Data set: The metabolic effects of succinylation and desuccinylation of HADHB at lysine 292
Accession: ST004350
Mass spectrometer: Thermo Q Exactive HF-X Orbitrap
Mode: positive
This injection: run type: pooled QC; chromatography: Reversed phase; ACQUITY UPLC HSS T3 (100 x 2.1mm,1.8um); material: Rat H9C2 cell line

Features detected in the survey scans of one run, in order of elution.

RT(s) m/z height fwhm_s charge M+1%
359 309.2048 1.3e6 17 - -
359 143.1068 1.3e6 12 - -
360 177.0912 5.0e6 4 - -
360 429.1912 3.9e6 15 - -
360 355.2639 3.5e6 5 - -
360 261.1846 3.1e6 5 - -
360 225.1489 3.0e6 6 - -
360 821.6105 2.8e6 4 - -
360 258.2283 2.7e6 4 - -
360 841.6514 2.4e6 4 - -
360 259.2354 2.3e6 5 - -
360 510.2670 2.2e6 6 - -
360 332.3154 1.9e6 11 - -
360 246.6500 1.9e6 5 - -
360 373.2742 1.8e6 5 - -
360 488.3513 1.8e6 5 - -
360 193.1227 1.7e6 7 - -
360 128.0623 1.7e6 6 - -
360 161.1328 1.7e6 12 - -
360 262.1907 1.6e6 5 - -
360 131.0855 1.5e6 8 - -
360 502.3664 1.4e6 5 - -
360 179.1432 1.3e6 25 - -
360 257.2668 1.1e6 11 - -
360 99.0807 1.1e6 13 - -
360 84.0448 5.0e6 56 - -
360 249.1490 3.3e6 5 - -
360 290.2967 2.0e6 11 - -
360 232.1695 1.9e6 5 - -
360 107.5883 1.8e6 6 - -
360 923.6110 1.8e6 6 - -
361 400.1957 4.5e6 6 - -
361 141.0912 2.7e6 8 - -
361 405.1536 2.0e6 5 - -
361 130.0865 1.7e6 43 - -
361 487.3765 1.2e6 5 - -
361 106.0654 1.1e6 15 - -
362 177.1270 3.0e6 4 - -
362 159.1168 2.3e6 8 - -
362 297.1676 2.1e6 5 - -
362 249.2062 1.8e6 7 - -
362 197.1536 1.4e6 7 - -
362 283.1901 1.3e6 9 - -
362 149.1324 1.2e6 14 - -
362 165.0512 9.1e5 6 - -
363 233.1175 9.1e6 5 - -
363 524.3743 8.0e6 5 - -
363 512.3024 3.8e6 7 - -
363 720.5502 3.0e6 13 - -
363 275.1854 2.6e6 5 - -
363 766.5695 2.0e6 5 - -
363 140.0683 1.6e6 16 - -
363 397.2161 1.4e6 5 - -
363 229.1793 1.4e6 10 - -
363 95.0443 1.1e6 4 - -
363 271.1890 1.1e6 5 - -
363 122.0602 9.1e5 5 - -
363 99.0446 8.5e5 10 - -
363 344.2621 4.3e6 53 - -
363 304.2851 2.1e6 10 - -
363 237.1486 1.8e6 7 - -
363 278.1751 1.7e6 5 - -
363 168.1384 1.7e6 4 - -
363 313.2359 1.3e6 15 - -
363 241.1796 9.4e5 16 - -
363 115.0947 9.4e5 7 - -
364 325.1679 2.6e6 7 2 49
364 447.2032 2.3e6 4 - -
364 171.0763 1.5e6 74 - -
364 109.0226 1.5e6 23 - -
364 301.1418 1.2e6 5 - -
364 126.0551 1.1e6 13 - -
364 153.0910 8.0e5 5 - -
365 751.5512 3.7e6 7 - -
365 203.1798 1.1e6 7 - -
365 225.1853 9.5e5 6 - -
366 322.2586 2.8e6 5 - -
366 181.0149 1.7e6 16 - -
366 95.0608 1.5e6 36 - -
366 305.2323 1.3e6 6 - -
366 249.1851 9.2e5 7 - -
366 149.0962 8.8e5 6 - -
366 184.1694 8.2e5 7 - -
366 280.2634 5.6e6 10 - -
366 258.2058 2.3e6 4 - -
366 379.0283 2.0e6 8 - -
366 141.9834 1.3e6 13 - -
366 430.1945 1.2e6 5 - -
366 265.1793 1.1e6 6 - -
366 226.1801 9.8e5 6 - -
366 448.2049 9.2e5 5 - -
366 143.0339 7.5e5 5 - -
367 366.2853 5.9e6 6 - -
367 298.2730 5.4e6 10 1 18
367 369.3528 3.4e6 22 1 28
367 534.2549 2.7e6 4 - -
367 834.5929 1.7e6 6 - -
367 120.9663 1.0e6 16 - -
367 692.5148 9.5e5 6 - -
367 114.0553 8.8e5 10 - -
368 146.0187 1.4e6 65 - -
368 112.8959 1.3e6 21 - -
368 517.2297 1.2e6 3 - -
368 349.2597 1.1e6 5 - -
368 152.0163 9.6e5 9 - -
368 292.1024 9.5e5 18 - -
369 217.1217 6.4e6 4 - -
369 301.0831 2.9e6 4 - -
369 410.3102 2.7e6 4 - -
369 286.2741 2.6e6 11 - -
369 299.3057 1.7e6 7 - -
369 129.1276 1.5e6 10 - -
369 371.2402 1.4e6 5 - -
369 454.2923 1.3e6 23 - -
369 544.2514 9.4e5 5 - -
369 352.3065 9.1e5 7 - -
369 123.1168 3.7e6 6 - -
369 242.2111 2.3e6 7 - -
369 169.1222 2.2e6 5 - -
369 723.5197 1.4e6 5 - -
369 167.1065 1.0e6 8 - -
369 279.1953 7.4e5 6 - -
370 475.2382 5.4e6 4 - -
370 274.1840 3.9e6 11 - -
370 731.5452 2.8e6 10 - -
370 267.1951 2.7e6 13 - -
370 268.2629 1.8e6 13 - -
370 131.0533 9.8e5 12 - -
370 165.0911 7.6e5 8 - -
371 432.2108 3.1e6 4 - -
371 466.2915 3.0e6 6 - -
371 315.1434 1.5e6 4 - -
371 223.0962 1.4e6 5 - -
371 177.0549 1.4e6 4 - -
371 134.0685 1.3e6 4 - -
371 146.0963 1.2e6 4 - -
371 313.2743 1.1e6 18 - -
371 254.2109 1.1e6 4 - -
372 137.0960 1.7e6 22 - -
372 112.0507 9.6e5 6 - -
372 297.1669 2.6e6 4 - -
372 302.2705 2.1e6 6 - -
372 291.1588 1.5e6 8 - -
372 121.0285 9.1e5 16 - -
372 225.0425 7.5e5 5 - -
373 270.2067 8.2e6 5 - -
373 275.1614 3.7e6 4 - -
373 113.0602 3.4e6 5 - -
373 217.1595 3.1e6 10 - -
373 275.1859 2.3e6 5 - -
373 249.1112 1.6e6 4 - -
373 307.2469 1.5e6 3 - -
373 147.0806 1.1e6 9 - -
373 368.3005 1.1e6 5 - -
373 127.0755 1.1e6 12 - -
373 142.1226 9.4e5 16 - -
374 274.0917 1.4e6 30 - -
374 80.9484 1.3e6 31 - -
374 219.1380 1.3e6 8 - -
374 96.9223 9.9e5 12 - -
374 200.2377 9.6e5 13 - -
374 136.0756 9.0e5 11 - -
374 351.2727 8.9e5 5 - -
374 343.7863 8.7e5 4 - -
375 371.2193 2.1e6 19 - -
375 209.1531 1.9e6 7 - -
375 627.5374 1.4e6 19 - -
375 159.1168 1.3e6 10 - -
375 281.1384 9.1e5 7 - -
375 303.1742 9.6e6 7 1 15
375 524.3002 5.1e6 31 - -
375 284.2954 1.3e6 12 - -
375 311.1859 1.1e6 5 - -
375 285.2063 1.1e6 14 - -
375 269.1754 8.9e5 8 - -
375 253.2153 7.3e5 4 - -
376 372.2428 7.4e6 7 1 28
376 346.3321 4.9e6 7 - -
376 527.3181 2.0e6 18 - -
376 749.5868 1.5e6 6 - -
376 83.0666 1.2e6 10 - -
376 205.1584 9.0e5 6 - -
377 331.0018 7.9e6 7 1 20
377 231.1378 4.4e6 5 - -
377 251.0002 3.2e6 6 - -
377 249.1490 2.7e6 6 - -
377 723.5121 2.0e6 17 - -
377 484.3473 1.5e6 3 - -
377 260.2375 1.2e6 8 - -
377 148.0604 9.5e5 8 - -
377 430.3123 9.0e5 8 - -
377 161.1326 8.8e5 5 - -
377 302.3262 8.4e5 4 - -
378 361.2986 5.5e6 5 1 25
378 286.3107 4.3e6 7 - -
378 252.9968 2.8e6 5 - -
378 256.2994 2.6e6 34 - -
378 341.3053 2.3e6 40 - -
378 826.6393 1.8e6 4 - -
378 525.3038 1.5e6 17 - -
378 249.1848 1.1e6 6 - -
378 147.0804 4.2e6 4 - -
378 255.1948 3.2e6 7 - -
378 368.1103 2.7e6 4 - -
378 235.1328 1.4e6 5 - -
378 101.0714 1.2e6 20 - -
378 603.5342 1.1e6 20 - -
378 239.2006 1.0e6 13 - -
378 277.2161 9.7e5 8 - -
379 502.2938 6.5e6 18 - -
379 526.3153 5.7e6 31 - -
379 258.2795 4.6e6 10 - -
379 237.1848 4.3e6 5 - -
379 212.2008 2.9e6 4 - -
379 625.5175 2.4e6 26 - -
379 770.5612 2.3e6 8 - -
379 719.5349 1.9e6 16 - -
379 691.5670 1.9e6 6 - -
379 410.3111 1.4e6 6 - -
379 316.2858 1.3e6 4 - -
379 207.1746 1.1e6 19 - -
379 494.3592 1.0e6 17 - -
379 327.2144 1.0e6 6 - -
379 338.3420 1.0e6 13 - -
379 272.2219 9.9e5 4 - -
379 371.3232 9.1e5 3 - -
380 480.3077 6.0e6 10 - -
380 453.1877 3.0e6 3 - -
380 229.0861 2.9e6 4 - -
380 279.1233 2.7e6 7 - -
380 438.3490 2.0e6 7 - -
380 201.1489 1.2e6 4 - -
380 309.2050 1.2e6 6 - -
380 146.0811 1.1e6 20 - -
380 440.3597 8.1e5 7 - -
381 745.5604 2.8e6 17 - -
381 219.1378 2.7e6 4 - -
381 146.0963 1.5e6 10 - -
381 155.1067 9.4e5 3 - -
381 448.2315 6.7e6 5 1 28
381 105.0702 6.1e6 11 - -
381 195.1378 4.2e6 4 - -
381 426.2633 3.9e6 4 - -
381 748.5870 3.4e6 16 - -
381 692.5144 2.9e6 10 - -
381 544.3406 2.3e6 15 - -
381 679.5054 1.4e6 17 - -
381 394.3153 1.3e6 7 - -
382 359.2582 5.1e6 7 1 21
382 251.1465 2.7e6 4 - -
382 577.5154 1.7e6 27 - -
382 529.3139 1.4e6 14 - -
382 277.1791 1.3e6 8 - -
382 136.1121 9.4e5 10 - -
383 331.0933 8.5e6 5 - -
383 115.0543 5.5e6 5 - -
383 338.1962 4.2e6 7 - -
383 796.5865 2.9e6 10 1 44
383 420.3410 2.7e6 4 - -
383 413.1956 2.1e6 7 - -
383 291.2528 1.9e6 4 - -
383 77.5397 1.6e6 4 - -
383 405.3673 1.6e6 5 - -
383 77.5422 1.2e6 4 - -
383 583.3246 9.7e5 18 - -
383 264.2683 8.8e5 6 - -
384 714.4938 5.2e6 5 - -
384 117.0703 4.0e6 5 - -
384 318.1918 3.7e6 7 - -
384 103.8047 3.1e6 5 - -
384 745.5932 2.6e6 7 - -
384 274.1455 2.1e6 5 - -
384 295.2603 1.9e6 9 - -
384 106.0655 1.9e6 12 - -
384 117.0744 1.6e6 9 - -
384 144.0806 1.6e6 7 - -
384 730.6009 1.6e6 7 - -
384 83.0634 1.5e6 4 - -
384 276.2326 1.4e6 5 - -
384 481.3123 1.4e6 10 - -
384 482.3618 1.2e6 21 - -
384 387.2904 1.2e6 14 - -
384 151.0755 1.1e6 8 - -
384 492.3062 9.4e6 10 1 40
384 118.0652 8.4e6 9 - -
384 299.1491 7.5e6 5 1 18
384 397.2007 4.6e6 5 - -
384 103.8002 4.3e6 6 - -
384 132.0812 3.7e6 7 - -
384 295.1188 3.5e6 5 - -
384 113.0601 2.8e6 7 - -
384 627.5289 2.2e6 19 - -
384 176.1066 2.1e6 4 - -
384 490.2900 2.0e6 6 - -
384 267.1589 2.0e6 7 - -
384 446.2539 1.5e6 4 - -
384 108.0573 1.5e6 4 - -
384 323.1458 1.5e6 5 - -
384 93.0705 1.4e6 5 - -
384 111.0441 1.3e6 7 - -
384 179.1066 1.2e6 5 - -
385 774.5372 3.0e6 25 - -
385 550.2709 2.4e6 7 - -
385 103.0545 2.1e6 6 - -
385 165.0756 2.0e6 6 - -
385 104.0624 1.9e6 4 - -
385 576.2956 1.7e6 9 - -
385 812.6837 1.6e6 16 - -
385 525.3038 1.6e6 7 - -
385 838.6321 1.4e6 16 - -
385 252.2692 1.4e6 4 - -
385 104.0516 1.4e6 4 - -
385 175.8973 1.1e6 13 - -
385 167.1434 1.1e6 10 - -
386 372.3122 7.7e6 4 - -
386 749.5281 5.0e6 41 - -
386 767.5744 3.7e6 11 - -
386 795.6120 3.7e6 16 - -
386 242.2842 3.3e6 22 - -
386 263.1280 2.4e6 4 - -
386 221.1538 2.2e6 4 - -
386 313.3216 2.1e6 10 - -
386 239.1060 1.6e6 41 - -
386 235.1065 1.5e6 4 - -
386 137.1324 1.5e6 30 - -
386 83.0498 1.4e6 6 - -
386 627.5374 1.1e6 6 - -
386 78.5051 1.1e6 10 - -
387 256.2263 8.2e6 7 - -
387 186.1849 6.6e6 6 - -
387 731.5346 6.2e6 9 - -
387 272.2955 3.6e6 15 - -
387 770.5724 3.1e6 7 1 52
387 149.1324 2.7e6 6 - -
387 779.5715 2.3e6 15 - -
387 151.0323 2.2e6 4 - -
387 151.1480 1.5e6 8 - -
387 123.0684 1.2e6 4 - -
387 703.6318 1.1e6 4 - -
387 546.3213 9.6e6 7 1 33
387 125.0961 4.9e6 6 - -
387 268.2272 4.8e6 7 - -
387 214.2531 4.0e6 13 - -
387 291.2426 3.9e6 5 - -
387 208.2060 2.3e6 5 - -
387 130.1592 1.2e6 7 - -
387 183.1341 1.1e6 13 - -
388 297.2419 7.3e6 8 - -
388 121.1013 3.7e6 16 - -
388 793.5931 2.9e6 18 - -
388 288.2527 2.5e6 5 - -
388 151.0967 1.6e6 4 - -
388 230.2112 1.4e6 5 - -
388 87.4011 1.3e6 20 - -
388 81.6196 1.1e6 15 - -
389 285.2032 4.6e6 5 - -
389 279.2317 3.4e6 13 - -
389 811.6774 3.2e6 34 - -
389 355.0702 3.2e6 9 - -
389 468.3450 3.2e6 22 1 41
389 676.5395 3.1e6 25 - -
389 755.5373 2.6e6 13 - -
389 476.2771 2.2e6 8 - -
389 679.5149 1.8e6 7 - -
389 798.5939 1.8e6 9 - -
389 328.3207 1.5e6 32 - -
390 351.2730 1.0e7 5 - -
390 329.2297 8.6e6 6 - -
390 748.5231 8.4e6 40 - -
390 373.2964 7.9e6 22 - -
390 753.5588 6.2e6 35 - -
390 778.5730 6.0e6 34 - -
390 219.1743 5.3e6 13 - -
390 777.5658 3.3e6 39 - -
390 311.2577 2.9e6 12 - -
390 190.0496 2.8e6 275 - -
390 343.2855 2.8e6 16 - -
390 522.3565 2.7e6 23 - -
390 198.1855 2.6e6 5 - -
390 120.1021 1.7e6 52 - -
390 352.3062 1.2e6 4 - -
390 424.3288 1.0e6 5 - -
390 720.5398 9.5e6 23 - -
390 702.5536 8.4e6 37 - -
390 813.6842 5.6e6 33 1 59
390 417.2817 3.4e6 5 - -
390 395.3000 3.0e6 5 - -
390 284.2957 2.9e6 9 - -
390 203.1796 2.2e6 5 - -
390 129.1276 2.2e6 6 - -
390 305.3023 2.1e6 9 - -
390 413.2669 2.0e6 5 - -
390 345.2037 1.8e6 5 - -
390 799.6731 1.8e6 21 - -
390 703.6519 1.6e6 6 - -
390 119.0900 1.6e6 13 - -
390 749.5978 1.6e6 10 - -
390 221.1897 1.5e6 28 - -
391 191.1068 9.0e6 5 - -
391 794.6100 7.8e6 17 - -
